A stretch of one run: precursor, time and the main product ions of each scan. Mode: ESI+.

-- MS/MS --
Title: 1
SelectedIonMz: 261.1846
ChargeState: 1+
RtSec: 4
#peak_mz  norm. int.
79.0553  5
87.0449  6
95.8891  4
116.0543  5
149.0249  25
158.0987  6
163.1134  5
205.1235  7
261.1846  100

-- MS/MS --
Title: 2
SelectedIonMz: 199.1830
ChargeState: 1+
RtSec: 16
#peak_mz  norm. int.
83.0868  37
93.0712  27
95.0505  47
95.0866  22
97.1026  25
100.0761  73
114.0564  41
169.0516  34
181.0883  33
199.1808  100

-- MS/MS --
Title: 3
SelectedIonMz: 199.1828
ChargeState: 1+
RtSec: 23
#peak_mz  norm. int.
81.0712  23
83.0869  43
95.0505  36
95.0868  27
100.0762  53
111.1180  23
121.1024  13
169.0519  33
181.0883  34
199.1808  100

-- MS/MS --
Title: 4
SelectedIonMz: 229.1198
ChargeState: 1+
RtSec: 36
#peak_mz  norm. int.
86.0605  2
95.0494  2
100.0760  3
114.0552  100
115.0586  7
184.0966  2
185.0921  4
201.0426  2
212.0912  4
229.1184  30

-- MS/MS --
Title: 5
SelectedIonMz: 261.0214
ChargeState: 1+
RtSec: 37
#peak_mz  norm. int.
100.0760  7
128.0383  20
130.0321  12
146.0487  30
174.0435  9
192.0540  69
210.0646  20
238.0093  9
256.0160  100
257.0187  8

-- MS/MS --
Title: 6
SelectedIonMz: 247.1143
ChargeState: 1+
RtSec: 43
#peak_mz  norm. int.
109.0661  7
123.0818  7
124.0871  18
155.1081  7
167.1069  9
173.0505  7
185.1172  10
215.0889  100
216.0926  13
247.1148  65

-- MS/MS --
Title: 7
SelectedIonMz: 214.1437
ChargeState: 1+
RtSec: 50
#peak_mz  norm. int.
83.0861  35
86.0606  28
99.0444  33
132.0656  27
139.0746  35
151.0750  31
156.1018  100
167.0702  57
168.1382  28
214.1467  99

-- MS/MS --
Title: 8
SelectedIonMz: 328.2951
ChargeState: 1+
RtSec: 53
#peak_mz  norm. int.
96.0822  5
102.1281  21
119.0621  3
176.0732  3
209.1646  14
227.1443  4
227.1541  5
227.1751  100
228.1785  16
298.1179  6

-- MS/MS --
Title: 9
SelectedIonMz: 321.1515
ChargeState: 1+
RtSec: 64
#peak_mz  norm. int.
114.0927  5
163.0286  2
207.0576  5
233.0697  8
251.0844  6
277.0954  37
303.1089  4
303.1410  100
304.1451  17
321.1513  70

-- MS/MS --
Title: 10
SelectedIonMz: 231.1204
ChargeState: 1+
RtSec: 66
#peak_mz  norm. int.
81.0711  7
95.0505  8
97.0652  16
109.0662  8
111.0821  6
113.0608  6
132.0821  7
151.0756  9
215.0927  8
231.1201  100

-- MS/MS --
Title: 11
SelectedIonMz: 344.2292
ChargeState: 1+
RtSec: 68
#peak_mz  norm. int.
87.0446  100
89.0610  21
102.0925  32
102.1289  26
114.0926  30
163.0771  20
175.0989  42
182.0556  24
243.1736  23
263.1498  13

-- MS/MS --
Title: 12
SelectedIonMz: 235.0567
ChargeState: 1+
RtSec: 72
#peak_mz  norm. int.
86.0064  19
108.0810  29
130.0322  29
142.0320  44
154.1102  32
187.0898  73
190.0885  100
190.1047  23
218.0807  42
235.0562  64

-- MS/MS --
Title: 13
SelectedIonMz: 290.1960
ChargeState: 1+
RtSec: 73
#peak_mz  norm. int.
95.0503  5
109.0661  6
123.0455  7
135.0816  2
139.0390  14
151.0777  8
209.1204  7
259.0899  5
259.1149  100
260.1223  8

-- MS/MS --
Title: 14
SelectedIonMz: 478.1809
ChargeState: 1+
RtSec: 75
#peak_mz  norm. int.
113.0722  14
115.0874  8
151.0402  4
159.0764  100
160.0811  5
176.1028  83
249.1572  37
250.1605  24
251.1663  11
303.0900  16

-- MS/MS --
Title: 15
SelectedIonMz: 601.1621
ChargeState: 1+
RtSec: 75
#peak_mz  norm. int.
185.9993  10
213.9927  24
215.9930  5
332.0452  80
333.0470  16
334.0442  22
350.0557  100
351.0575  20
352.0545  35
601.1605  39

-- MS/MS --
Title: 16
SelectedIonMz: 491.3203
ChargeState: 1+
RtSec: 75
#peak_mz  norm. int.
139.0508  1
211.0627  1
222.2465  1
249.1338  4
249.1571  100
250.1599  14
265.1105  1
265.1523  49
266.1594  7
267.1197  12

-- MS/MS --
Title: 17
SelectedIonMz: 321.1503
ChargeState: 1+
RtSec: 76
#peak_mz  norm. int.
165.0914  1
186.0569  1
206.0947  4
207.0564  1
280.1798  2
303.1076  4
303.1410  100
304.1449  17
305.1530  1
321.1513  65

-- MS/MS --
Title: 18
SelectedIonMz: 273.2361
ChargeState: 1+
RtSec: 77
#peak_mz  norm. int.
83.0859  2
100.1124  62
101.1156  9
117.1388  1
209.1646  27
210.1680  9
221.0800  1
227.1751  100
228.1784  34
229.1809  4

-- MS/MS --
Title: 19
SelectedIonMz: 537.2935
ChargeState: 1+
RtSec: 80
#peak_mz  norm. int.
283.1326  29
284.1370  4
301.1432  23
311.0934  6
311.1271  100
312.1303  15
329.1379  34
330.1413  5
491.2901  24
492.2936  8

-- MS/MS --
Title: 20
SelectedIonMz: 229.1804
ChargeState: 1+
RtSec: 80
#peak_mz  norm. int.
83.0860  4
84.0893  4
100.1124  100
101.1156  89
102.1188  6
117.1388  1
209.1646  2
210.1679  47
211.1706  9
229.1807  18

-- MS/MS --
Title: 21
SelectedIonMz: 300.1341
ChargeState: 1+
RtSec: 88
#peak_mz  norm. int.
148.0755  21
164.0703  29
165.9948  100
179.9767  23
184.0054  12
193.9898  20
195.0948  30
197.9846  30
207.0246  27
300.1335  100

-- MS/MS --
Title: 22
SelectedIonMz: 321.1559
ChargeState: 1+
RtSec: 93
#peak_mz  norm. int.
81.0710  2
95.0505  5
97.0658  4
99.0452  3
109.0659  2
299.0947  3
303.1082  4
303.1410  100
304.1445  15
321.1573  54

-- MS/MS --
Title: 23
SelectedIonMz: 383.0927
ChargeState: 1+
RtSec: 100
#peak_mz  norm. int.
81.0707  3
89.0606  3
100.1133  4
102.1287  4
109.0659  3
139.0396  6
171.1037  9
212.1205  8
249.0788  3
383.0939  100

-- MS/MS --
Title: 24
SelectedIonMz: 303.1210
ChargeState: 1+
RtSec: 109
#peak_mz  norm. int.
123.0442  2
137.0597  100
138.0630  11
143.1176  3
151.0389  4
210.0467  3
211.0779  2
254.0328  3
259.1150  19
272.0435  2

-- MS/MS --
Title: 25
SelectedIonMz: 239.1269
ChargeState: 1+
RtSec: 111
#peak_mz  norm. int.
95.0496  48
99.0445  52
107.0858  34
109.0651  35
111.0808  31
123.0807  36
163.0753  36
165.0909  28
221.1168  32
239.1255  100

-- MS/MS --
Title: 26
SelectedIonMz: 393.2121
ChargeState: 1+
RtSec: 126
#peak_mz  norm. int.
87.0454  2
149.0232  9
150.0269  6
212.1214  2
217.1075  2
261.1354  3
278.1653  4
293.1328  2
349.1906  7
393.2164  100

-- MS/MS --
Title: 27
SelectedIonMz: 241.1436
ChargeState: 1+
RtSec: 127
#peak_mz  norm. int.
95.0496  35
99.0444  100
107.0858  21
109.0650  30
123.0806  35
125.0962  25
149.0960  26
205.1221  22
207.1379  33
223.1324  31

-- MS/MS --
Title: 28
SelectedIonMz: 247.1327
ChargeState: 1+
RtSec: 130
#peak_mz  norm. int.
95.0496  61
119.0857  41
123.0078  37
123.0806  61
131.0856  34
145.1011  44
159.0805  49
199.1116  100
211.1120  38
229.1222  43

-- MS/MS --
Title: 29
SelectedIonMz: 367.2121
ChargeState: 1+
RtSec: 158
#peak_mz  norm. int.
95.0495  8
99.0444  12
107.0859  6
109.0650  10
137.0596  12
165.0908  7
282.0932  6
349.2005  8
350.1927  12
367.2147  100

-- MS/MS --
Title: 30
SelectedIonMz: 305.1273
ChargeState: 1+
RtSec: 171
#peak_mz  norm. int.
99.0461  2
165.0908  3
187.0865  8
215.0815  3
223.0712  2
232.1691  3
243.1375  2
259.1222  4
261.1484  21
305.1280  100

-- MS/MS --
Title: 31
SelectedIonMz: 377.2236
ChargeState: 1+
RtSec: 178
#peak_mz  norm. int.
174.1275  3
262.1550  3
303.1851  12
304.1885  3
318.2085  16
319.2121  5
333.2321  100
334.2353  35
335.2390  3
377.2228  79

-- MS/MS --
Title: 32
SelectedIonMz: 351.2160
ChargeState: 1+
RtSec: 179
#peak_mz  norm. int.
95.0860  4
99.0444  6
107.0859  4
109.0651  6
123.0806  5
181.0494  7
185.1172  4
293.1765  5
333.2042  6
351.2199  100

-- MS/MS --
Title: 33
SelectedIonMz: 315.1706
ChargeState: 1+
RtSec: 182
#peak_mz  norm. int.
149.0596  10
163.0725  9
177.0882  11
186.0785  13
214.0732  9
231.0761  100
232.0794  17
254.2110  60
255.2144  12
256.2267  25

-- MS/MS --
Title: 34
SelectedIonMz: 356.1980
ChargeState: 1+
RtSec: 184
#peak_mz  norm. int.
109.0667  3
211.0863  16
228.1128  8
254.2108  5
255.0760  20
256.0793  3
312.2065  100
313.2098  27
325.1062  3
356.1962  14

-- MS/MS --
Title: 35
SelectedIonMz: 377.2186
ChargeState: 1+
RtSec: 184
#peak_mz  norm. int.
163.0725  43
177.0882  100
178.0922  8
207.0987  85
208.1019  10
239.1247  12
253.1403  5
269.1352  16
283.1508  18
333.2321  10

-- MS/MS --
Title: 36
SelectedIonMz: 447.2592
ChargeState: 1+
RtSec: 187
#peak_mz  norm. int.
95.0495  3
99.0455  4
107.0858  3
109.0652  4
123.0805  3
125.0977  3
192.0682  3
404.2703  4
429.2072  3
447.2567  100

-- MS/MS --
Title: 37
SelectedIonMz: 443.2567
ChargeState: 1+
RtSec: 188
#peak_mz  norm. int.
146.0600  5
160.0756  6
174.1276  100
175.1311  16
178.0861  14
187.1327  43
188.1361  10
411.2278  6
425.2435  11
443.2556  44

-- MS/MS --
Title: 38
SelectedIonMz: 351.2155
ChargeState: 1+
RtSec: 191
#peak_mz  norm. int.
93.0704  12
95.0858  12
99.0444  19
107.0858  12
109.0651  16
123.0805  10
125.0961  10
135.0803  10
185.1176  16
351.2198  100

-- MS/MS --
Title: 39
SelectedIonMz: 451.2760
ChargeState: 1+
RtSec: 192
#peak_mz  norm. int.
99.0444  6
109.0650  7
111.0808  7
123.0807  8
125.0960  8
137.0593  7
174.1276  8
212.1181  7
433.2618  7
451.2731  100

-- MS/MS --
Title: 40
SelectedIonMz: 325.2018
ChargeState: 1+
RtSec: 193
#peak_mz  norm. int.
99.0444  100
107.0858  65
109.0650  66
123.0806  61
125.0961  55
137.0596  75
163.0752  59
195.0943  62
281.2220  64
325.2052  74

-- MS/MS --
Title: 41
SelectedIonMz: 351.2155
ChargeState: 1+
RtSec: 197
#peak_mz  norm. int.
93.0703  9
99.0444  21
107.0870  8
109.0650  13
123.0806  8
125.0961  9
135.0805  8
153.0909  21
211.1359  9
351.2140  100

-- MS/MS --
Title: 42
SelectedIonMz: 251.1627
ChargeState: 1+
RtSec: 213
#peak_mz  norm. int.
93.0703  20
107.0858  11
123.0442  27
123.0805  15
125.0961  21
133.1012  20
151.1117  12
175.1116  15
233.1530  12
251.1616  100

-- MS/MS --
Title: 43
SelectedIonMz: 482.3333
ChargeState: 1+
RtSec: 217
#peak_mz  norm. int.
89.0611  7
93.0705  5
95.0869  5
99.0445  7
109.1028  6
133.0876  5
137.0598  6
199.1327  100
200.1360  15
229.1432  17

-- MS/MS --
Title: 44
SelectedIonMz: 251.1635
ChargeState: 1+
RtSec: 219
#peak_mz  norm. int.
85.0653  24
93.0703  40
111.0807  24
123.0805  27
133.1011  39
151.1116  25
169.1221  58
175.1115  21
233.1534  27
251.1625  100

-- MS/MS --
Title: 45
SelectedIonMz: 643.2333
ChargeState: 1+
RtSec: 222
#peak_mz  norm. int.
167.0701  100
173.0598  19
181.0494  78
191.0701  67
225.0756  10
233.0807  15
263.0916  9
387.1430  15
417.1541  60
418.1582  17

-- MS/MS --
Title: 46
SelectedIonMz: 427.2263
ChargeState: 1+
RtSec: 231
#peak_mz  norm. int.
93.0703  4
95.0859  4
99.0445  5
107.0858  5
109.0652  4
121.1014  4
123.0441  4
125.0962  7
211.0941  7
427.2299  100

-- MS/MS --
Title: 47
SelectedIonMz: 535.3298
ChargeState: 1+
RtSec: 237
#peak_mz  norm. int.
95.0859  7
99.0444  7
107.0858  7
109.0651  9
123.0805  7
125.0961  12
133.1012  8
135.0805  7
137.0596  12
535.3280  100

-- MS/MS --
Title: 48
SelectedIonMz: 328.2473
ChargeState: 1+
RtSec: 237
#peak_mz  norm. int.
81.0704  54
93.0703  39
95.0859  56
107.0858  43
121.1013  39
267.1993  55
294.2423  63
310.2373  100
312.2528  96
328.2451  87

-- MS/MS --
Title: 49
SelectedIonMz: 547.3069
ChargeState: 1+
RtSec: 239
#peak_mz  norm. int.
95.0496  7
95.0861  8
99.0445  8
107.0859  7
109.0653  9
123.0806  7
125.0962  9
135.0819  6
184.0736  10
547.3060  100

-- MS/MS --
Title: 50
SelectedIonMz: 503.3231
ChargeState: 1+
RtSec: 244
#peak_mz  norm. int.
81.0705  4
93.0703  4
95.0860  4
99.0444  5
107.0860  5
109.0652  3
125.0963  4
133.1012  3
135.0803  4
503.3198  100

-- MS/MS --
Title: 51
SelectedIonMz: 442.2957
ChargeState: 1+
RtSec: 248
#peak_mz  norm. int.
88.0762  6
95.0859  3
99.0444  3
107.0858  3
109.1015  3
149.0960  4
203.1066  8
337.2158  100
338.2191  33
355.2264  6

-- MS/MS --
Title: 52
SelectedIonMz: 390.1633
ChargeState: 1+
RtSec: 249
#peak_mz  norm. int.
95.0860  3
149.0232  54
167.0336  5
299.1080  3
342.1596  2
345.1045  3
346.1018  3
361.1225  3
375.1384  3
390.1629  100

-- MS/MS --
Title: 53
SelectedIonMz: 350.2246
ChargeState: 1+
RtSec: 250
#peak_mz  norm. int.
95.0859  4
157.1219  4
173.0708  5
212.1179  6
227.1633  8
247.1688  7
249.1021  4
266.1284  83
267.1317  16
350.2229  100

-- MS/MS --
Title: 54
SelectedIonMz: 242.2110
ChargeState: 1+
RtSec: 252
#peak_mz  norm. int.
81.0714  68
95.0497  48
95.0871  100
97.1027  40
107.0872  68
109.1029  56
121.1031  45
125.0979  53
161.1348  69
215.1679  84

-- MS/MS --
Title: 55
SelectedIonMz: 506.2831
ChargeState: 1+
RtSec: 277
#peak_mz  norm. int.
94.0655  5
134.0726  10
212.1180  100
213.1214  15
226.1223  13
323.2570  5
344.1753  30
345.1825  60
346.1859  14
377.1733  5

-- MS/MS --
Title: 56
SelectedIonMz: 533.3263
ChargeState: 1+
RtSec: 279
#peak_mz  norm. int.
81.0705  13
93.0703  10
95.0870  12
107.0858  13
109.1014  12
119.0857  8
125.0961  11
191.1047  9
487.3245  11
533.3215  100

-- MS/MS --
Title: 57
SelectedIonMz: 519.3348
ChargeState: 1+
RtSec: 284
#peak_mz  norm. int.
81.0704  12
93.0704  11
95.0860  13
107.0857  11
109.0652  10
109.1015  11
119.0857  11
121.1014  11
125.0962  15
519.3338  100

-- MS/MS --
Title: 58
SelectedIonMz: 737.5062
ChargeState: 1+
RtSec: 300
#peak_mz  norm. int.
81.0705  1
93.0713  1
95.0858  2
107.0858  2
109.1013  1
119.0856  1
121.1014  1
125.0962  2
227.1274  2
737.5016  100

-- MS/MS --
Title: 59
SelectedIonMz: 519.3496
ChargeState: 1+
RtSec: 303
#peak_mz  norm. int.
81.0704  1
86.0969  4
95.0859  1
107.0858  1
109.1014  1
124.9998  2
184.0732  36
185.0768  1
199.1325  3
519.3500  100

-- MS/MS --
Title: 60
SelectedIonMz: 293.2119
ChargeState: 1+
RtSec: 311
#peak_mz  norm. int.
81.0704  15
95.0859  17
99.0808  13
107.0858  11
109.1015  12
121.1013  11
151.1116  14
275.2034  12
277.2154  19
293.2140  100

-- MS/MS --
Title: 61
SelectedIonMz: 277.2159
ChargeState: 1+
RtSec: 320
#peak_mz  norm. int.
81.0704  83
93.0703  64
95.0859  69
107.0858  57
109.1014  45
121.1013  42
135.1167  37
149.0233  49
151.1116  47
235.1689  100

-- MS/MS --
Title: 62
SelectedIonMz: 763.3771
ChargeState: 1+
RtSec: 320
#peak_mz  norm. int.
89.0601  3
146.9816  21
203.0441  4
221.0545  7
321.1431  21
322.1466  3
365.1353  9
366.1389  2
421.2320  100
422.2352  22

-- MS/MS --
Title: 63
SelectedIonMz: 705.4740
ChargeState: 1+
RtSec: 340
#peak_mz  norm. int.
81.0705  1
89.0601  1
95.0858  1
107.0871  1
109.1025  1
121.1013  1
125.0963  1
133.0861  1
505.2978  2
705.4752  100

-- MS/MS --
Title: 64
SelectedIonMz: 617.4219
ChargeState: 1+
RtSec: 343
#peak_mz  norm. int.
81.0705  1
87.0445  1
89.0602  2
95.0859  1
109.1014  1
117.0913  1
119.0856  1
133.0858  1
417.2450  2
617.4230  100

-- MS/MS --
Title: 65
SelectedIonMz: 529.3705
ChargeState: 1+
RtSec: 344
#peak_mz  norm. int.
81.0705  1
85.0766  1
89.0603  1
95.0870  1
109.1015  1
133.0860  1
133.1029  1
282.2786  1
329.1930  1
529.3710  100

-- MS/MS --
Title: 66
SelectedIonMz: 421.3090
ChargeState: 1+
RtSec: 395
#peak_mz  norm. int.
89.0608  1
91.9260  1
95.0868  1
109.1026  1
180.9919  2
309.1847  6
310.1897  1
365.2471  19
366.2505  6
421.3093  100

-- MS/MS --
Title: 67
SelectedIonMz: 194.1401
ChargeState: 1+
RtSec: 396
#peak_mz  norm. int.
85.0766  47
109.0765  47
110.0717  65
111.0919  85
112.0873  100
136.0869  100
149.0821  46
153.1133  54
177.1134  71
194.1426  88

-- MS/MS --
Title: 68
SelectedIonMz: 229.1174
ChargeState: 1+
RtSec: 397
#peak_mz  norm. int.
106.0404  20
122.0714  15
147.0682  59
147.0806  18
148.0884  20
149.0841  19
187.0978  53
188.0940  28
188.1081  100
189.1140  24

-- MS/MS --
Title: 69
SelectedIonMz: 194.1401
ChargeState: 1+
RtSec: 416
#peak_mz  norm. int.
110.0717  63
111.0920  78
112.0873  100
135.0442  58
136.0869  97
149.0820  51
151.0996  47
153.1133  61
177.1134  67
194.1427  76

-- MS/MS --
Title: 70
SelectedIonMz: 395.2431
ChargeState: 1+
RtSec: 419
#peak_mz  norm. int.
87.0931  4
112.0881  5
174.9914  4
203.2575  3
206.1189  6
248.1878  3
303.2313  5
349.2350  40
350.2403  7
395.2408  100

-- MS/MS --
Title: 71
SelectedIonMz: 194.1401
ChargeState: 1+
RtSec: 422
#peak_mz  norm. int.
97.0764  43
110.0716  51
111.0919  74
112.0873  94
135.0442  59
136.0869  100
149.0822  45
153.1132  58
177.1132  64
194.1424  86

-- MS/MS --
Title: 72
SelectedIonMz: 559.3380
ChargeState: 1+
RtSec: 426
#peak_mz  norm. int.
128.9244  6
149.0976  5
188.9793  5
204.9536  10
222.9645  81
223.9706  6
279.0269  100
280.0292  12
281.0289  6
335.0900  17

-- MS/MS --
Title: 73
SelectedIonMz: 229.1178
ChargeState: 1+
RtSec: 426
#peak_mz  norm. int.
106.0403  21
147.0684  70
147.0806  18
148.0886  30
149.0842  21
161.0820  20
187.0977  43
188.0940  31
188.1082  100
189.1141  36

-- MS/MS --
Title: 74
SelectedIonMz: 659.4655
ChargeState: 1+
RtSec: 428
#peak_mz  norm. int.
87.0451  1
89.0608  1
117.0923  1
214.0980  1
419.2555  7
420.2630  2
491.2870  4
492.2911  1
659.4641  100

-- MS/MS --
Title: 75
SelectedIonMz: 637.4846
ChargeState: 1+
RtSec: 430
#peak_mz  norm. int.
117.0922  12
191.1083  14
233.1907  60
273.1881  11
295.1732  24
349.2192  12
433.2783  13
563.4173  34
619.4707  100
620.4793  58

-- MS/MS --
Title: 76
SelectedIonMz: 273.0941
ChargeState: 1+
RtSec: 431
#peak_mz  norm. int.
109.0770  4
110.0725  7
112.0880  3
124.0883  9
136.0882  4
146.9987  5
150.1043  12
165.0108  9
174.0113  13
273.0940  100

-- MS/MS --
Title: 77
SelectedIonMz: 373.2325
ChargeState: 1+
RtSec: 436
#peak_mz  norm. int.
90.9770  63
112.9187  3
185.9772  3
242.1085  3
327.2267  100
328.2352  21
348.8166  4
373.2360  28

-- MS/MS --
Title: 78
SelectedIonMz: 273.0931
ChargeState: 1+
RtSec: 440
#peak_mz  norm. int.
110.0724  3
112.0882  3
136.0880  3
148.0877  3
150.1041  7
163.0990  3
165.0107  8
174.0111  8
177.1153  3
273.0939  100

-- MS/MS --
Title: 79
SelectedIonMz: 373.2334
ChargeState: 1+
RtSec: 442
#peak_mz  norm. int.
90.9771  66
91.9240  4
113.0487  3
113.0565  3
285.7072  3
307.2942  3
327.1924  9
327.2263  100
328.2357  24
373.2350  38

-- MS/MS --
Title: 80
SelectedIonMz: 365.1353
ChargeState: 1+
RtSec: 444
#peak_mz  norm. int.
90.9776  3
97.0769  3
98.9849  3
110.0724  3
149.0826  3
162.9991  4
184.8904  6
257.2284  3
303.2352  5
365.1353  100

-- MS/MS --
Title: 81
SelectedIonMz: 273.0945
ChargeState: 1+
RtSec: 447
#peak_mz  norm. int.
124.0883  3
136.0880  3
150.1045  9
151.0989  3
163.0991  3
174.0112  6
203.1443  5
232.0720  5
233.0794  7
273.0939  100

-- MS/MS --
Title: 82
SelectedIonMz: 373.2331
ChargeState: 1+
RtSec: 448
#peak_mz  norm. int.
90.9771  61
327.1925  8
327.2265  100
328.2358  23
347.3115  3
373.2356  25

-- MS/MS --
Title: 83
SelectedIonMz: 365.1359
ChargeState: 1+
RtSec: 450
#peak_mz  norm. int.
90.9778  4
110.0724  7
113.9966  4
138.9536  3
244.8722  3
365.1349  100

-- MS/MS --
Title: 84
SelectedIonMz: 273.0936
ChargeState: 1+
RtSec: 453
#peak_mz  norm. int.
109.0770  3
110.0724  3
136.0881  3
150.1046  10
163.0988  3
165.0108  8
174.0113  7
175.0996  3
189.1150  3
273.0939  100

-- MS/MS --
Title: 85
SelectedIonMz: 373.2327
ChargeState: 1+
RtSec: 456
#peak_mz  norm. int.
79.0821  2
87.0929  3
90.9387  2
90.9771  64
160.1257  3
196.9386  3
327.1924  7
327.2266  100
328.2354  22
373.2339  19

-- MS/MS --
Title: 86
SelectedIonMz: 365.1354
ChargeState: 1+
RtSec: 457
#peak_mz  norm. int.
90.9781  3
112.0877  3
129.9887  4
149.0838  3
162.9983  3
231.1380  4
285.2210  3
303.2375  3
365.1353  100

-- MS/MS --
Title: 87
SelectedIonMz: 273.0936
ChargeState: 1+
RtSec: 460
#peak_mz  norm. int.
110.0725  4
112.0879  6
136.0877  5
150.1046  9
163.0991  5
165.0103  6
174.0112  8
189.1152  3
233.0780  4
273.0940  100

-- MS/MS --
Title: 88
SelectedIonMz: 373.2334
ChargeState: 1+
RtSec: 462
#peak_mz  norm. int.
80.9488  3
90.9771  64
189.9069  2
327.1920  7
327.2264  100
328.2354  22
373.2350  19

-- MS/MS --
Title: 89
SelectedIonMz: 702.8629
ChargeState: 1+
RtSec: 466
#peak_mz  norm. int.
90.9771  37
158.9639  50
226.9512  100
227.9545  4
294.9383  7
362.9258  19
363.9290  1
430.9129  6

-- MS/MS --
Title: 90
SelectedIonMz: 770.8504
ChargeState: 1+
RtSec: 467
#peak_mz  norm. int.
90.9771  35
158.9640  46
216.9260  3
226.9196  3
226.9300  5
226.9512  100
286.9897  15
294.9434  6
362.9263  25
430.9135  11

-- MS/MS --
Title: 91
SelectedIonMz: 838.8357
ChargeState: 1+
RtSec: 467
#peak_mz  norm. int.
80.9488  4
90.9781  37
158.9640  47
226.9301  5
226.9513  100
286.9953  8
294.9436  9
306.8967  3
362.9256  26
430.9126  20

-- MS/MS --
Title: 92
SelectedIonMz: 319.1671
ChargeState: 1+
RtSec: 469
#peak_mz  norm. int.
149.0723  3
184.8914  6
234.8600  8
244.8630  5
254.8478  4
256.8436  9
272.8596  10
273.8610  3
274.8543  34
319.1661  100

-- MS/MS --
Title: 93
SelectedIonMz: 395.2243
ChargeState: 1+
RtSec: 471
#peak_mz  norm. int.
124.0885  14
228.8926  12
231.1269  12
236.8820  18
238.8774  31
254.8884  24
256.8838  100
271.1711  12
332.8657  13
350.8708  57

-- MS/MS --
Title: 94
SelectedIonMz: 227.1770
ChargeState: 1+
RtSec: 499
#peak_mz  norm. int.
100.1124  100
109.1027  7
163.9425  9
181.9530  7
200.9185  15
203.9411  8
208.9462  6
209.1654  31
218.9330  7
227.1752  54

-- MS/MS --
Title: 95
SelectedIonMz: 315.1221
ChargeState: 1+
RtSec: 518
#peak_mz  norm. int.
95.0503  1
102.0926  2
105.0350  18
116.1436  1
149.0596  100
150.0633  14
248.9025  1
254.8847  1
293.8633  2

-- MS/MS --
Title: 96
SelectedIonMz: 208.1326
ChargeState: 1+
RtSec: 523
#peak_mz  norm. int.
84.9602  30
99.0455  18
121.0662  21
149.0598  100
149.0979  19
177.0572  32
184.9715  21
192.1040  17
203.9378  43
208.1362  90

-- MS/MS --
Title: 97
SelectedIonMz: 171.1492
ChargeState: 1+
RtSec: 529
#peak_mz  norm. int.
83.0870  7
89.0725  38
89.9414  11
107.9521  15
125.9628  20
130.9683  34
148.9792  100
149.9408  11
150.0164  11
171.1518  54

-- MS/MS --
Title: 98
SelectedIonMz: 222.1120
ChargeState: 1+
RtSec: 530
#peak_mz  norm. int.
113.9640  34
119.0496  35
141.9603  27
155.9746  97
156.9848  38
159.9693  41
177.9563  70
178.1223  46
200.9721  92
222.1159  100

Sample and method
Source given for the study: Bike
Mass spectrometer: Q Exactive
Preparation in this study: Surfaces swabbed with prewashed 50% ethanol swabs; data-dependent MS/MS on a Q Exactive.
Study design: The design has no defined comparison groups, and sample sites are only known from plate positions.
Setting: bike and helmet surfaces
Extract: 50% ethanol swab
Material: swab of bike, helmet or lock surface
Study: Wide MS Course Human Habitat Group 1
Accession: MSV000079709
